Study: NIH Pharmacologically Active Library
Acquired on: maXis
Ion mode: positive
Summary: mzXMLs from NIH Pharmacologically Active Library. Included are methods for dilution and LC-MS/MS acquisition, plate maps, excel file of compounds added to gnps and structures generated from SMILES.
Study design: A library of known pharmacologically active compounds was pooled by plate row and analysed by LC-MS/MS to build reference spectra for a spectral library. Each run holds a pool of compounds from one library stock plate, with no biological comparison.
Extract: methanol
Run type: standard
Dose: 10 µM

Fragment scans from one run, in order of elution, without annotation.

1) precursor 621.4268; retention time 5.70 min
619.2938 61
612.2140 57
579.1464 71
566.8311 59
565.9217 65
549.7280 59
542.9500 67
510.0588 86
505.7885 78
499.3323 73
459.0832 98
445.7653 76
431.3609 71
429.0657 100
420.1824 65
415.2401 73
381.8981 80
368.7845 63
366.9026 59
357.1289 61
344.2188 61
342.0804 71
339.2188 82
328.8015 71
301.1434 61
297.8197 53
293.2622 80
291.1494 98
289.1492 90
271.9134 59
268.2272 82
257.9138 75
255.9294 73
251.0937 75
224.2471 84
143.0436 63

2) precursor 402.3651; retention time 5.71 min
385.2157 12
359.2463 13
359.2048 5
341.9705 5
320.8566 13
301.1956 12
298.1602 15
291.9586 7
286.2396 3
285.9265 8
285.2702 15
284.2641 62
283.2639 100
253.9817 14
235.0382 8
226.1590 16
211.0186 11
198.9660 14
123.1147 16
118.9241 12

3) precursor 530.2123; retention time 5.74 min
530.2109 13
528.1247 8
477.4693 8
413.9034 8
390.8496 8
389.1398 8
365.1287 8
339.1420 8
338.1352 13
337.1292 100
320.8887 8
319.1050 8
317.8796 8
310.1628 8
309.6723 8
309.1392 16
266.1422 10
249.1048 11
248.9226 9
245.8423 11
239.0833 11
238.0780 11
237.0757 51
235.1023 11
233.0743 8
232.0745 10
216.9989 12
210.0829 8
208.2148 8
206.0934 10
205.0867 18
204.0757 8
185.1873 8
181.0077 8
152.9995 8
98.9805 9

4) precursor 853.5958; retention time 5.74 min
853.5874 100
851.9750 9
851.2257 13
850.5697 17
827.5383 19
817.3555 20
815.3311 6
809.0294 23
807.9954 32
780.5766 5
739.9700 16
719.8652 6
709.7708 17
698.3846 9
687.1272 18
678.9036 5
664.0504 10
634.7917 5
595.7654 24
560.9619 18
559.2003 17
553.1968 29
541.6761 11
528.8979 16
521.7498 10
516.7292 15
503.7948 19
465.1508 26
339.1937 27
331.2172 20
226.9648 21
107.9634 21

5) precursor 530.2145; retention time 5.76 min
528.3118 8
431.2702 9
426.7685 8
392.2474 9
386.7365 7
381.8283 11
365.1132 7
362.0052 9
343.2596 11
342.2242 7
338.1321 19
337.1309 100
337.0670 10
336.1833 15
329.1916 8
312.8780 12
310.1450 6
309.1471 21
309.0174 12
293.1260 10
290.1113 12
274.8489 11
273.1720 11
250.0604 8
239.0707 7
238.0839 11
237.0819 18
234.0834 10
233.0832 10
232.0664 8
224.9124 8
206.1007 13
205.0891 9
204.0737 10
157.0884 8
106.0670 9

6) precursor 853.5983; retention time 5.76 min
849.4200 33
809.0004 54
807.9926 54
807.9815 56
772.9598 57
765.0892 69
736.5948 54
709.2347 44
698.6208 39
694.0673 80
655.3237 74
654.1575 76
649.3862 43
606.3877 43
563.9635 69
533.2181 70
525.2557 67
488.8125 59
480.1560 76
471.0800 72
456.6985 63
448.7203 50
441.3015 69
408.9576 61
407.1645 65
402.8786 39
402.8307 54
347.0312 52
331.9526 61
293.1567 67
290.8508 52
267.3349 52
222.9407 76
133.9821 100
132.8281 61
130.9902 65

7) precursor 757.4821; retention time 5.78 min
757.4725 100
754.4136 9
751.3935 7
686.4120 10
685.3956 7
667.7271 7
638.7538 7
630.8108 7
551.2892 8
507.2580 8
506.1201 7
479.2580 9
479.0620 7
467.9533 11
463.2560 8
449.4626 8
438.1962 9
419.2285 7
408.2053 8
407.1926 10
395.3003 9
391.1681 11
387.8724 7
376.1906 7
368.9261 8
358.1077 8
288.9260 12
287.1425 10
285.1191 10
277.2099 7
264.0001 8
257.1314 11
231.1365 7
204.1053 12
198.9630 9
172.0804 7

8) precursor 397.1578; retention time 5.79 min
394.8493 32
379.2270 16
356.1932 22
353.2356 34
339.1421 34
338.1540 39
338.1308 69
337.1305 79
331.0575 13
324.9012 22
322.8738 40
318.1136 17
314.9938 34
310.3273 37
310.1345 22
295.1639 25
276.9449 24
275.2081 28
269.0624 25
262.1536 37
238.0821 19
237.0723 60
234.0901 29
232.0815 30
219.9907 36
209.1980 16
206.0901 24
206.0463 26
205.0999 41
204.0844 100
180.0288 22
162.9671 29
160.1087 20
122.1096 35
121.0628 35
55.8986 24

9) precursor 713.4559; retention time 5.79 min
711.6909 54
711.4308 58
710.4172 51
709.3354 51
704.2082 51
667.0484 67
641.3721 93
568.5813 42
550.3024 45
541.8192 48
541.1616 45
535.9653 59
503.8212 51
497.2400 45
482.9294 55
478.1911 52
460.8848 62
436.7683 46
420.2112 48
408.0887 74
407.2086 46
383.3387 43
381.8788 43
375.1939 100
365.1360 42
347.2536 46
315.1634 58
294.0946 61
287.1391 55
285.1091 65
276.1505 54
275.1030 46
232.0906 42
184.1135 51
159.1205 45
125.0545 65

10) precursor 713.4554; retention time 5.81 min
711.4520 50
643.1022 38
642.3857 40
620.5156 52
566.7461 43
564.7389 44
544.7604 37
515.3543 43
512.9579 46
489.6841 37
473.4329 37
466.1639 39
429.9279 37
425.1378 41
408.1834 79
407.1826 100
405.7721 38
376.1288 39
374.8638 41
370.0624 33
366.1407 34
353.1383 38
339.1017 40
328.2245 60
308.1992 37
303.1398 46
288.1563 67
271.1526 39
262.1052 37
230.1058 46
213.1065 63
199.0866 93
182.1124 49
156.0673 56
111.0414 44
103.0530 55

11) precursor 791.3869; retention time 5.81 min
707.3013 13
673.0659 13
638.1955 10
636.9844 10
623.7225 14
573.7612 11
546.8203 11
508.7922 14
495.2714 10
469.2113 10
453.9846 15
435.1144 14
423.1579 13
421.1542 10
409.1773 10
408.1835 49
407.3050 12
407.1795 100
396.8372 12
391.8217 13
389.7404 12
389.4458 13
375.8857 12
371.1927 12
360.9002 10
346.6832 11
340.1801 9
288.9091 16
282.8384 10
273.1062 13
258.0993 13
202.8759 10
167.8149 13
133.0897 15
130.0557 15
123.1079 11

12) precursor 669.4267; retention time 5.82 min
619.6631 54
619.4055 48
616.0516 46
611.2986 46
582.8743 46
575.7557 51
557.3234 83
532.1478 59
524.8134 71
517.2356 61
484.8076 51
474.2387 46
473.5152 58
472.7532 75
466.1897 54
460.3253 51
453.3826 46
435.0563 71
423.1702 67
407.1845 100
391.2074 48
372.8396 46
371.1576 64
356.2495 48
338.7536 51
336.0081 48
333.8591 54
331.1712 54
315.1740 70
292.9318 71
257.1473 74
255.0706 78
242.9236 72
188.0747 84
183.0956 57
125.0945 45
